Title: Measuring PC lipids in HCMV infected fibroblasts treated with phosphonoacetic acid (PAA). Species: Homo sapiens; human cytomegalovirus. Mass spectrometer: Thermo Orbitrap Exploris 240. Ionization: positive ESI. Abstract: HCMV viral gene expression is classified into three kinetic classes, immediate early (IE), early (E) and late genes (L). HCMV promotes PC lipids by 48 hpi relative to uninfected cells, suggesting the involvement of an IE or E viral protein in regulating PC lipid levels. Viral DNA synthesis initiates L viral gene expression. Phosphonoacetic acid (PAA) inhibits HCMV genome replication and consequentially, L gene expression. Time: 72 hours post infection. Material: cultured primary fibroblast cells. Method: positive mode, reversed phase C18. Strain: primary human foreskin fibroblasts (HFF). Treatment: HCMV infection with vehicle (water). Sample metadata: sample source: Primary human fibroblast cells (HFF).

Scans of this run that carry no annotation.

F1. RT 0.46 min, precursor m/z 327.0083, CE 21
Ion m/z: 72.0844,88.9906,203.0853
relative abundance: 22,19,100

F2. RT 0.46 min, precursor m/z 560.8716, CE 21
Ion m/z: 72.0589,135.0103,189.7726,191.0817,203.0853,351.9683,424.8975
relative abundance: 15,18,16,15,100,18,18

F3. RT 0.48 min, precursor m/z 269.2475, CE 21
Ion m/z: 80.0118,102.8593,116.1288,123.9496,169.1801,173.9565,269.2468
relative abundance: 17,20,20,19,18,17,100

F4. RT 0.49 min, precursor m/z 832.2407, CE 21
Ion m/z: 221.0842,239.0955,262.9450,281.0518,299.0620,355.0700,359.0277,359.2463,415.0367,429.0885,743.5276,832.2396
relative abundance: 8,12,4,11,18,58,11,4,9,9,4,100

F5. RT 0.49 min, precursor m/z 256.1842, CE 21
Ion m/z: 119.0430,194.0090,196.8963,203.0853,256.1841
relative abundance: 1,12,1,10,100

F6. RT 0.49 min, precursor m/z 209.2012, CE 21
Ion m/z: 74.0983,105.9000,115.1502,149.0233,150.0664,203.0856,209.2012
relative abundance: 2,2,2,5,2,13,100

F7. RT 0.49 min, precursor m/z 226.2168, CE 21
Ion m/z: 50.9393,79.0676,88.9086,90.9767,154.1589,167.1708,203.0850,226.2165
relative abundance: 10,10,10,20,26,12,83,100

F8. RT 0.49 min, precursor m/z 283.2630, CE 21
Ion m/z: 58.9508,89.0596,122.0358,133.8343,168.9742,173.8620,174.9339,283.2630
relative abundance: 33,54,33,33,29,33,40,100

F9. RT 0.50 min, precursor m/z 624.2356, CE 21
Ion m/z: 119.0128,203.0856,221.0844,239.0949,287.0663,289.2336,295.1029,450.3365,624.2345
relative abundance: 17,100,27,29,16,16,48,16,36

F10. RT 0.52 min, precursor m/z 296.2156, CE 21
Ion m/z: 90.9767,125.1074,207.1855,296.2155
relative abundance: 16,23,59,100

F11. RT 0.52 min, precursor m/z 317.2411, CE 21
Ion m/z: 102.1275,118.8358,152.1046,265.2896,299.1617,311.8715
relative abundance: 100,43,43,46,87,53

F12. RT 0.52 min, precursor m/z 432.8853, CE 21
Ion m/z: 65.0552,81.9613,98.9839,104.9582,139.8888,140.1348,181.8689,202.0777,432.8844
relative abundance: 17,18,33,17,17,19,20,100,38

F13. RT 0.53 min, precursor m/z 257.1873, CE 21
Ion m/z: 84.9824,85.9808,195.0117,202.0779,203.0826,257.1877
relative abundance: 9,9,12,62,9,100

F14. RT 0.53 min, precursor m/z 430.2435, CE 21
Ion m/z: 64.9775,75.0785,78.0781,83.0073,91.0144,92.9659,95.1007,158.9642,235.8236,310.1583,360.0304,430.2441
relative abundance: 32,32,36,30,34,35,33,100,34,38,94,48

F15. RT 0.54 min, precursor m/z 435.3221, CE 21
Ion m/z: 98.9842,159.9196,202.0779,238.8484,384.2742,386.0880
relative abundance: 21,18,100,20,20,18

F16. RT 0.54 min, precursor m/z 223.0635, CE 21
Ion m/z: 86.9148,115.8691,149.0235,202.0780,203.0857,223.0635
relative abundance: 13,12,20,56,19,100

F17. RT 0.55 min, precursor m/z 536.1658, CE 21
Ion m/z: 202.0773,273.0533,281.0516,299.0627,415.0365,468.7864,536.1638
relative abundance: 100,17,20,32,21,14,61

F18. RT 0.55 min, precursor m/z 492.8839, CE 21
Ion m/z: 55.9650,72.9926,80.9759,102.1276,102.8661,158.9643,202.0778,203.0831,206.0745,247.7576,492.8822
relative abundance: 7,7,8,100,7,26,48,8,7,8,19

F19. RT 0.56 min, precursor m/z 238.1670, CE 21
Ion m/z: 84.9811,103.0135,130.8815,131.0855,132.0891,177.9945,195.9008,202.0776,203.0837,219.8432,238.1671
relative abundance: 5,5,5,13,15,6,7,33,9,5,100

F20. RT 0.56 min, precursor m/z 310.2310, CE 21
Ion m/z: 59.9400,125.1074,140.9817,202.0776,203.0810,207.1859,310.2301
relative abundance: 16,20,18,100,17,54,93

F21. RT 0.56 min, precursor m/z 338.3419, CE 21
Ion m/z: 88.0978,99.8790,103.9640,114.9746,168.8418,201.9556,202.0777,205.2249,292.2271,330.8117,338.3412
relative abundance: 13,13,12,12,14,13,56,14,11,11,100

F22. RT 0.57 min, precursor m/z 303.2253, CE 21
Ion m/z: 102.1278,110.0608,116.0796,197.9180,203.0852
relative abundance: 22,9,9,10,100

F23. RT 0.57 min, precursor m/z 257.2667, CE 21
Ion m/z: 107.8586,126.8441,150.1375,175.1086,257.2668
relative abundance: 8,9,8,8,100

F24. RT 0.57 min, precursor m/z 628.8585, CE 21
Ion m/z: 81.8902,158.9641,300.0594,356.9090,477.4957,482.1505,566.1783
relative abundance: 79,94,83,100,82,80,81

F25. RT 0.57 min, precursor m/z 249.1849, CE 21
Ion m/z: 88.0591,99.9849,104.8461,117.8546,169.1514,249.1838
relative abundance: 19,18,20,20,22,100

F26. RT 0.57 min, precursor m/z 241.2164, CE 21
Ion m/z: 105.0895,241.2159
relative abundance: 29,100

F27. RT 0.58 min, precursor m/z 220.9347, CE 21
Ion m/z: 90.9768,195.8058,199.9079
relative abundance: 100,31,29

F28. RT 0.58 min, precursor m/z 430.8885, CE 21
Ion m/z: 67.0928,98.9843,158.9641,205.2173,208.9533,269.2378,304.7114,372.3849,430.8859
relative abundance: 34,76,100,35,40,37,33,36,69

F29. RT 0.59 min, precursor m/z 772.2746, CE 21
Ion m/z: 123.1325,202.9869,295.1053,484.9415,677.5441,772.2689
relative abundance: 46,42,63,43,45,100

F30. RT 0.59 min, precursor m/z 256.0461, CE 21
Ion m/z: 141.0273,194.0093,203.0851,256.0461
relative abundance: 8,70,69,100

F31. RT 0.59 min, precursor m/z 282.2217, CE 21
Ion m/z: 58.5433,61.3224,61.3245,62.4074,62.5522,69.7824,71.7325,76.4573,79.2283,103.1561,111.2656,112.4080,118.3558,210.9467,256.3647,282.2218
relative abundance: 15,17,15,15,14,14,14,16,14,14,13,14,15,14,15,100

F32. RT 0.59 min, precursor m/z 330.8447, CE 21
Ion m/z: 53.0705,55.9955,71.8972,103.9013,203.0850
relative abundance: 10,9,10,10,100

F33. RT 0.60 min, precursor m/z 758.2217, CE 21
Ion m/z: 124.1111,149.0448,167.0555,208.9304,221.0844,225.0432,239.0949,281.0511,299.0615,341.0190,344.9764,355.0704,359.0281,415.0360,429.0889,503.1075,653.5732,758.2217
relative abundance: 2,7,6,2,6,6,9,15,38,4,4,16,18,14,13,13,3,100

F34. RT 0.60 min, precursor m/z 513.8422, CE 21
Ion m/z: 75.8722,136.0330,153.0437,203.0852,219.1052,226.8336,260.1238,432.9445,443.7324
relative abundance: 9,9,9,100,10,12,10,10,10

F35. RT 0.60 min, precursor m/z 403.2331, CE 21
Ion m/z: 111.8763,193.0568,285.8700,308.8801
relative abundance: 100,91,80,85

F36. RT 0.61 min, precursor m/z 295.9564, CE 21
Ion m/z: 74.8762,90.9768,125.1074,207.1852,295.9576
relative abundance: 15,48,49,100,24

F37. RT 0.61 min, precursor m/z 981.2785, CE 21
Ion m/z: 127.9411,158.9664,203.0853,343.9995,376.9134,421.1377,535.7687,634.4800,981.2811
relative abundance: 16,16,100,19,19,19,18,16,36

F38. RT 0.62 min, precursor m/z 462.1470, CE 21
Ion m/z: 53.9312,55.9550,65.0600,83.0623,133.1675,203.0851,289.3487,301.9209,307.3382,338.3487,367.9137
relative abundance: 17,22,19,17,18,100,18,20,17,19,19

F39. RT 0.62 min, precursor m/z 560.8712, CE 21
Ion m/z: 131.1597,158.9643,186.1478,377.4649,403.4153,487.7384
relative abundance: 49,100,57,55,54,57

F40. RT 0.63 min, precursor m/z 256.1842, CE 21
Ion m/z: 51.0812,125.9051,135.1007,186.0928,194.0094,256.1841
relative abundance: 2,2,2,2,17,100

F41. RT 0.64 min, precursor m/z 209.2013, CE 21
Ion m/z: 111.9951,149.0230,203.0850,209.2012
relative abundance: 2,4,12,100

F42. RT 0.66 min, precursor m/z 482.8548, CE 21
Ion m/z: 57.4867,78.4349,89.4518,109.4725,126.2310,474.5182
relative abundance: 87,96,100,84,96,97

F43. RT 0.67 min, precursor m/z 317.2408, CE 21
Ion m/z: 64.0129,102.1277,118.8336,125.8864,245.0154,299.1635
relative abundance: 24,100,25,24,27,29

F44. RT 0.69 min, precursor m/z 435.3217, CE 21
Ion m/z: 98.9840,102.9589,107.9789,147.0327,148.0355,181.1061,214.1385,279.1505,328.9675
relative abundance: 100,94,95,92,84,84,91,86,94

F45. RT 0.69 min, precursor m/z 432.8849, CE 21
Ion m/z: 69.9761,98.9841,135.1800,182.9559,203.0857,294.3109,305.1595,347.2227,403.7618
relative abundance: 19,26,20,17,100,19,16,19,16

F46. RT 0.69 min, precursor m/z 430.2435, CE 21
Ion m/z: 58.9186,98.9840,115.1375,158.9644,161.8903,203.0856,208.9533,329.8782,360.0286,374.7444,430.2421
relative abundance: 16,22,19,48,19,100,25,23,26,16,31

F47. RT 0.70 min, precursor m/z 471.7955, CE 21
Ion m/z: 103.0787,122.9686,140.8875,141.9838,178.7923,203.0854,295.9331
relative abundance: 15,15,14,13,18,100,14

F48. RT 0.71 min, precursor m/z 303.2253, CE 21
Ion m/z: 52.9073,80.0543,102.1278,107.9577,113.0367
relative abundance: 46,43,100,43,42

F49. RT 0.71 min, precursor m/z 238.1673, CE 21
Ion m/z: 131.0854,132.0890,180.1444,199.9416,223.1439,238.1668
relative abundance: 18,23,6,6,7,100

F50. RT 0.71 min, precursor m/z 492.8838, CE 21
Ion m/z: 65.9823,102.1277,148.8464,158.9637,181.1534,228.2325,234.9342,282.3419,456.1991,461.2372,492.8812
relative abundance: 7,100,8,17,7,8,7,8,6,8,10

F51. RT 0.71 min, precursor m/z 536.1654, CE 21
Ion m/z: 113.9637,174.1584,281.0511,299.0614,415.0377,492.5306,499.0785,536.1659
relative abundance: 25,26,41,73,38,26,27,100

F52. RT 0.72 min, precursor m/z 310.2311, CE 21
Ion m/z: 50.0171,51.9713,125.1073,137.1215,154.0697,200.2151,203.0851,207.1857,310.2312
relative abundance: 12,14,20,13,15,14,84,40,100

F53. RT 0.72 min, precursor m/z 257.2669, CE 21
Ion m/z: 65.9297,70.0948,146.9966,195.0123,235.0748,257.2669
relative abundance: 8,8,9,8,8,100

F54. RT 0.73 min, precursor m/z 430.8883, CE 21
Ion m/z: 98.9841,104.0165,158.9642,203.0857,208.0216,322.7198,342.7309,357.8226,430.8874
relative abundance: 21,19,54,100,19,20,21,20,37

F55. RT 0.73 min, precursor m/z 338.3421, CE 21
Ion m/z: 81.0739,149.0760,149.0832,183.0577,203.0858,338.3418
relative abundance: 12,10,11,11,59,100

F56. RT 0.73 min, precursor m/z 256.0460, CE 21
Ion m/z: 56.9493,69.0223,119.0701,182.0260,194.0092,224.9744,256.0457
relative abundance: 8,8,9,9,66,8,100

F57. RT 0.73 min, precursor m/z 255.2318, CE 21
Ion m/z: 61.9726,65.9430,97.9423,157.9844,194.0092,202.0780,203.0853,208.7712,212.8129,255.2318
relative abundance: 20,18,18,18,79,100,22,17,17,70

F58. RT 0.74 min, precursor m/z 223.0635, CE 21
Ion m/z: 50.9432,80.9156,149.0235,202.0778,207.0337,220.2394,223.0635
relative abundance: 12,15,27,87,16,15,100

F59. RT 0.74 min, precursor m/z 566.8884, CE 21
Ion m/z: 74.9144,82.8785,130.8883,202.0776,258.2493,271.8308,353.0761
relative abundance: 13,15,16,100,13,12,14

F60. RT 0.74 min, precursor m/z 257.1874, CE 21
Ion m/z: 61.0862,167.8641,168.9385,195.0128,195.1910,202.0779,203.0853,257.1877
relative abundance: 9,10,9,14,11,54,15,100

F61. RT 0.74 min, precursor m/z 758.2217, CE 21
Ion m/z: 149.0449,167.0557,202.0775,203.0855,221.0842,225.0434,239.0949,281.0512,295.1044,299.0616,341.0178,344.9747,355.0693,359.0290,415.0358,429.0893,503.1086,758.2216
relative abundance: 7,4,13,2,6,5,7,11,3,32,5,4,14,19,14,13,11,100

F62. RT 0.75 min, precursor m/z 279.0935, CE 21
Ion m/z: 50.9913,57.0700,58.0783,61.0900,149.0232,150.1481,167.0342,202.0781,251.0698,279.0931
relative abundance: 8,19,9,9,100,8,26,43,16,67

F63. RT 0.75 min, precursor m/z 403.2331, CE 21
Ion m/z: 202.0775,203.0853,219.8826,271.2931,309.8699
relative abundance: 100,23,20,20,19

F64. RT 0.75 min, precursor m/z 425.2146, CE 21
Ion m/z: 78.0477,101.9996,158.9640,202.0780,219.9199,235.8809,251.7835,274.2192,288.9223,356.8555,422.4670,425.2152
relative abundance: 14,15,45,100,14,16,13,14,17,15,14,88

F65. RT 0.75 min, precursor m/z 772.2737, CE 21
Ion m/z: 111.1340,142.0127,192.1419,202.0779,203.0842,205.9728,511.0244,545.9541,772.2736
relative abundance: 21,20,25,100,30,21,22,21,59

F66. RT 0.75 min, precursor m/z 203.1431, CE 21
Ion m/z: 161.0957,203.1427
relative abundance: 19,100

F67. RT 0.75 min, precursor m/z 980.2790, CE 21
Ion m/z: 202.0776,236.9055,694.3248,980.2740
relative abundance: 100,17,19,53

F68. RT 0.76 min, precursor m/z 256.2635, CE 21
Ion m/z: 78.9344,150.8574,160.8220,194.0092,202.0776,247.3038,256.2635
relative abundance: 1,1,1,9,6,1,100

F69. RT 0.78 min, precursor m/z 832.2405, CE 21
Ion m/z: 149.0452,166.1897,166.8220,199.9585,221.0844,225.0421,239.0948,281.0504,285.0084,299.0620,312.8120,355.0699,429.0878,509.5928,523.5093,832.2403
relative abundance: 7,4,4,5,11,7,11,6,5,17,4,48,4,4,4,100

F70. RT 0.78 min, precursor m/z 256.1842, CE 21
Ion m/z: 78.0277,194.0093,203.0853,245.0954,256.1842
relative abundance: 2,12,16,2,100

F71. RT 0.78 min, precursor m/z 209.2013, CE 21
Ion m/z: 149.0231,203.0852,209.2012
relative abundance: 4,20,100

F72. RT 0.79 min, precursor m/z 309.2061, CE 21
Ion m/z: 54.0146,155.1254,193.8268,221.8372
relative abundance: 96,81,100,81

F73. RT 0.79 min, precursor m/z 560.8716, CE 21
Ion m/z: 77.8955,106.9306,130.9481,131.9069,158.9642,183.0317,203.0857,220.9350,252.1427,323.7073,357.3964
relative abundance: 13,10,11,10,14,12,100,13,11,10,12

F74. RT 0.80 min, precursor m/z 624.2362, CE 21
Ion m/z: 105.1154,150.0743,221.0843,232.9469,239.0951,295.1029,299.0609,384.2075,510.1711,624.2365
relative abundance: 24,26,43,28,33,44,26,25,22,100
